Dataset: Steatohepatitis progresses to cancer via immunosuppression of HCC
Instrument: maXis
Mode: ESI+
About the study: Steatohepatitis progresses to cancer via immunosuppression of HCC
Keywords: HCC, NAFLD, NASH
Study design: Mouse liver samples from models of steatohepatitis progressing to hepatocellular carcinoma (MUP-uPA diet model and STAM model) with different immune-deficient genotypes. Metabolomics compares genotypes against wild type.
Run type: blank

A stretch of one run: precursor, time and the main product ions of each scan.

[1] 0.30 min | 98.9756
top	98.976
low	78.909, 81.068

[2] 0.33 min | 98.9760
top	98.975
low	80.995

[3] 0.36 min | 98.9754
top	98.976
low	97.993

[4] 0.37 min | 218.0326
top	195.015
high	158.995, 177.004
mid	98.965, 98.977, 116.989, 140.002, 158.019, 174.988, 192.997

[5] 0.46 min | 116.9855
top	98.975
low	100.038, 105.934

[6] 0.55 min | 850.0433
top	807.999
mid	675.994, 808.996
low	228.904, 339.920, 357.012, 547.817, 582.839, 625.731, 655.963

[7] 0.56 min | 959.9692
top	959.964
high	957.985
mid	114.128, 178.996, 295.070, 450.844, 564.496, 713.993, 957.800
low	589.157

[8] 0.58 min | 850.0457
top	807.998
high	808.994, 850.043
mid	135.006, 245.937, 299.926, 431.961, 479.796, 655.976, 675.979

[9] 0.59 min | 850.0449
top	807.996
high	850.039
mid	675.969, 809.005, 810.003
low	212.921, 394.762, 472.882, 523.952, 619.512

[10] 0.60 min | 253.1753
top	253.178
mid	177.007, 189.007, 230.016, 234.952, 242.925
low	93.068, 181.055, 204.939, 211.216

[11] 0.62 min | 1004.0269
top	943.987
mid	84.085, 754.528, 917.640
low	83.018, 83.062, 545.130, 622.687, 694.047, 945.019

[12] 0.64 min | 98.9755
top	98.975
low	97.967, 99.004

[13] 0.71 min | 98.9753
top	98.975
low	98.059, 98.790, 99.021, 99.456

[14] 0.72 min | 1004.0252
top	943.994
mid	84.081, 334.287, 839.791, 945.010
low	406.849, 586.860, 726.392, 769.916, 783.206

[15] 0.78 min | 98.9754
top	98.976

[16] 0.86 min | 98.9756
top	98.975
low	97.007

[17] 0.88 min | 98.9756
top	98.975
low	82.069, 83.025, 90.942

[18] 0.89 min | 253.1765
top	253.176
mid	95.084, 125.096, 189.130, 198.985, 234.950, 237.143, 244.013
low	180.126, 192.969

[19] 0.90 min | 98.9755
top	98.976
low	97.965, 98.797

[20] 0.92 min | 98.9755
top	98.975
low	87.003

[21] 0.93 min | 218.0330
top	98.975
high	177.007, 195.017
mid	116.983, 117.094, 133.016, 155.976, 191.996, 196.020, 212.951

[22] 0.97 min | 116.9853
top	98.975
mid	116.987

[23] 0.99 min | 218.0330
top	98.975, 177.007, 195.019
high	116.989, 158.997
mid	151.026, 156.977, 158.014, 196.021, 209.034

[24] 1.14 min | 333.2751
top	333.274
high	331.259
mid	210.935, 252.946
low	161.131, 161.948, 189.982, 225.038, 268.959, 330.206

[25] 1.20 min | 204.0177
top	98.976
high	144.983, 158.010, 162.986
mid	134.996, 140.003, 163.013, 181.002, 187.115, 195.015

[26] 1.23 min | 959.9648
top	957.991
high	959.959
mid	212.916, 274.927, 336.123, 443.888, 583.051, 684.729, 699.956, 810.026

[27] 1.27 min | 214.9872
top	173.982
high	132.958, 155.971, 173.964, 191.969, 192.980
mid	150.967, 174.969, 180.131, 197.120

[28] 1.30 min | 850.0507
top	808.000
high	850.044
mid	809.005
low	236.944, 328.968, 359.944, 433.933, 541.024, 584.003, 675.977

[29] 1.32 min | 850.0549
top	808.000
mid	236.948, 563.977, 675.987, 807.923
low	132.989, 212.917, 451.961, 802.506, 808.986

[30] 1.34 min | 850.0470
top	808.001
high	850.052
mid	385.426, 675.983
low	135.001, 227.926, 254.970, 559.939, 657.366, 789.999

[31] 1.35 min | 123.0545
top	123.055
mid	80.050

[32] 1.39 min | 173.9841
top	155.972, 173.982
high	132.957, 150.963
mid	84.960, 115.958, 133.963, 142.954, 146.993, 167.970

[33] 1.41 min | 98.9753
top	98.975
low	88.027, 96.002, 96.075

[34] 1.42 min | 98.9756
top	98.976
low	82.573

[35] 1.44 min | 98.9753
top	98.976
low	88.002

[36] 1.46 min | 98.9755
top	98.975
low	78.000, 79.021, 87.004

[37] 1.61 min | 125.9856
top	84.961
mid	102.970, 106.025, 115.030, 124.034
low	85.946, 110.975, 115.011, 115.096, 125.987

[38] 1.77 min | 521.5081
top	498.492, 507.499
mid	498.997, 508.004
low	451.492, 489.497, 508.506, 510.000, 516.513, 519.013

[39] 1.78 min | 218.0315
top	98.975, 177.003
high	116.986, 154.978, 180.113, 194.945
mid	119.003, 140.006, 158.013, 195.019

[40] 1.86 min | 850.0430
top	808.005
high	850.047
mid	359.957, 617.905, 809.010
low	183.102, 344.957, 563.965, 587.672, 693.991

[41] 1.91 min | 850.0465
top	808.001
high	850.054
mid	175.991, 232.918, 324.911, 655.964, 808.994, 809.033
low	145.048, 183.953

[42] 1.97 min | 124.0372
top	124.038
mid	113.965
low	80.047, 83.061, 91.029, 103.053, 115.949, 121.033

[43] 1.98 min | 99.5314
top	87.005
high	79.020, 96.009
mid	77.999, 82.028, 88.007, 88.021, 96.049, 97.014, 97.026

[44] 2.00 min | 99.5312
top	96.010
high	78.001, 87.005, 88.024
mid	82.065, 90.945, 97.991

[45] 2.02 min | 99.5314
top	87.004, 96.010
high	77.996, 79.019, 97.030

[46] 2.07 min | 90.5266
top	88.024
high	79.017, 90.528
mid	78.493, 87.003
low	76.514, 87.506

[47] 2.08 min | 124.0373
top	124.039
low	79.054, 80.054, 83.061, 100.031, 109.029, 113.960, 114.972

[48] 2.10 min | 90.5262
top	88.023
high	79.018, 87.004
mid	78.001

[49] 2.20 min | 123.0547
top	123.053
mid	78.034, 88.024, 97.030
low	79.017, 90.948, 100.024, 104.010, 107.947, 113.960

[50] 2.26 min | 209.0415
top	209.038
mid	84.959, 99.048, 153.963, 160.998, 167.920, 168.916, 175.101, 175.151
low	139.006

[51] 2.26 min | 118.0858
top	118.086
low	85.987, 98.975, 108.039

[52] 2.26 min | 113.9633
top	113.964
mid	99.021
low	80.996, 90.945

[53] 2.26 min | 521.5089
top	498.493
high	507.501
mid	152.058, 407.200, 455.867, 476.192, 489.490, 499.164, 510.017, 518.998

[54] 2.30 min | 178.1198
top	178.122
mid	91.053, 105.043, 157.025
low	89.055, 98.978, 142.957

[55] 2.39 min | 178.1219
top	178.121
high	119.049
mid	98.975, 133.052, 165.008
low	118.080, 148.051, 166.047, 173.015

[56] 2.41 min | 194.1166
top	194.114
high	135.041
mid	133.065, 133.085, 147.963, 153.071, 171.007, 173.062, 177.034, 186.035

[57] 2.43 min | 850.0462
top	808.003
high	850.047
mid	675.999, 809.000
low	181.959, 199.082, 495.158, 563.919, 766.979, 780.044

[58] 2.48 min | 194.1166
top	194.114
high	135.042
mid	116.987, 133.103, 134.996, 167.019, 171.988
low	113.942, 113.960, 152.932

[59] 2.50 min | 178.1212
top	178.120
mid	98.974
low	90.035, 91.053, 116.986, 118.943, 145.021, 157.807, 166.060, 169.016

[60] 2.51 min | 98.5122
top	87.004
mid	77.999, 88.024, 96.010
low	79.000, 86.004

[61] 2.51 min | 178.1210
top	178.122
mid	97.993, 98.974, 119.050, 138.047, 148.041, 154.061, 156.026, 158.003
low	118.942

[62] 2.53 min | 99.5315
top	87.004
mid	78.001, 82.995, 88.005, 88.023, 96.008
low	90.950, 96.963

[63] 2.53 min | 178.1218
top	178.122
mid	98.973
low	109.031, 119.049, 157.054, 158.976

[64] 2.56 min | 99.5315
top	87.005
high	96.010, 97.009
mid	78.000, 82.989, 86.004, 88.025, 97.032

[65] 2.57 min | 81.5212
top	79.019

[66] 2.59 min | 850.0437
top	807.999
high	808.994
mid	675.984, 850.045
low	349.986, 397.487, 417.190, 431.921, 449.951, 845.947

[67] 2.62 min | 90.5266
top	88.024
high	79.019
mid	87.005
low	77.999

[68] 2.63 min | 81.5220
top	79.018
high	76.515
mid	79.397
low	79.835

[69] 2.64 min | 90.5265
top	88.024
high	79.019
mid	87.005
low	77.015, 87.029, 87.064

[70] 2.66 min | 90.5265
top	88.023
high	79.019, 87.004
mid	78.000
low	77.013

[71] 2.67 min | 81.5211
top	79.019
mid	76.516
low	78.930

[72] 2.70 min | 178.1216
top	178.120
mid	119.048, 159.999, 166.995
low	111.082, 152.045, 154.089, 155.975, 161.008

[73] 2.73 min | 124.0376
top	124.038
mid	113.962
low	98.025, 99.948, 100.034, 105.985, 109.939

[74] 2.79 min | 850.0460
top	807.995
mid	162.962, 470.992, 622.361, 651.982, 675.980, 801.346, 808.971, 850.046
low	688.335

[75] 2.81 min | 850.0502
top	807.993
high	850.051
mid	675.999, 689.947, 712.949, 808.191, 809.007
low	247.006, 379.019, 810.004

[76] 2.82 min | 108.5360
top	87.005
high	96.009
mid	79.053, 86.008

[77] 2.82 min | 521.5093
top	503.308, 507.491
high	89.059, 135.003, 221.141, 504.305
mid	319.004, 497.000, 498.480, 519.181

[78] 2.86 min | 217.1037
top	217.105
high	193.130
mid	83.022, 111.996, 130.980, 133.929, 164.916, 168.985, 177.008, 201.009

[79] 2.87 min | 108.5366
top	86.007, 96.010
high	87.005, 98.016
mid	77.996

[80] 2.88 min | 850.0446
top	808.000
high	809.004
mid	850.032
low	305.977, 351.029, 402.391, 425.141, 655.976, 675.980, 693.914

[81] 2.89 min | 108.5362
top	86.005, 87.005
high	96.008, 98.014, 105.028
mid	77.999, 82.012

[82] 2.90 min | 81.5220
top	79.018
high	76.516
low	78.090

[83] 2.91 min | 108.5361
top	87.004
high	77.002, 77.021, 77.998, 82.998, 95.012

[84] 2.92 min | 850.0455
top	808.003
mid	240.909, 319.940, 356.713, 604.961, 808.291, 809.008, 850.035
low	418.094, 689.760

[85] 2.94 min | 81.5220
top	79.019
mid	76.516

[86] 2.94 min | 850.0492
top	808.003
high	850.049
mid	675.965, 783.314, 809.013
low	157.083, 598.857, 667.698, 686.955, 807.701

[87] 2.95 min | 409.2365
top	409.235
mid	86.096, 120.082, 129.101, 233.166, 245.131
low	110.068, 217.133, 342.700, 393.220

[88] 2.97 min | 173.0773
top	173.077
mid	86.093, 116.014, 121.008, 129.093, 130.988, 131.932, 132.011, 149.937, 150.012

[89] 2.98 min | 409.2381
top	409.237
mid	120.080, 129.108, 209.105, 217.139
low	86.099, 110.071, 245.135, 338.113, 375.391

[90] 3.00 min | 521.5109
top	498.493
high	507.503, 510.006
mid	339.001, 341.952, 473.027, 498.992, 499.500, 507.985, 517.008

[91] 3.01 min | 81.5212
top	79.020

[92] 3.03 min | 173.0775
top	173.078
high	150.013
mid	113.959, 132.955, 154.073, 155.003
low	130.062, 130.992, 167.012, 167.952

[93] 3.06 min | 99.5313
top	96.010
high	87.005
mid	95.009, 97.031

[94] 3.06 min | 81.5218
top	79.019
mid	76.517

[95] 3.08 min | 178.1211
top	178.121
mid	98.974, 119.048
low	132.964, 133.081, 155.965, 176.096

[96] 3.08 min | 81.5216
top	79.019
mid	76.508

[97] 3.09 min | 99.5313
top	87.004, 96.010
high	88.023
mid	88.007, 89.013
low	79.018

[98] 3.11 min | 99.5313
top	87.005
high	96.010
mid	76.997, 78.000, 79.016, 88.022, 97.028

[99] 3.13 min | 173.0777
top	173.078
mid	95.051, 122.019, 132.002, 132.959, 155.974, 167.014
low	87.003, 111.984, 121.092

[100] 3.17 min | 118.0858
top	118.085
mid	98.984
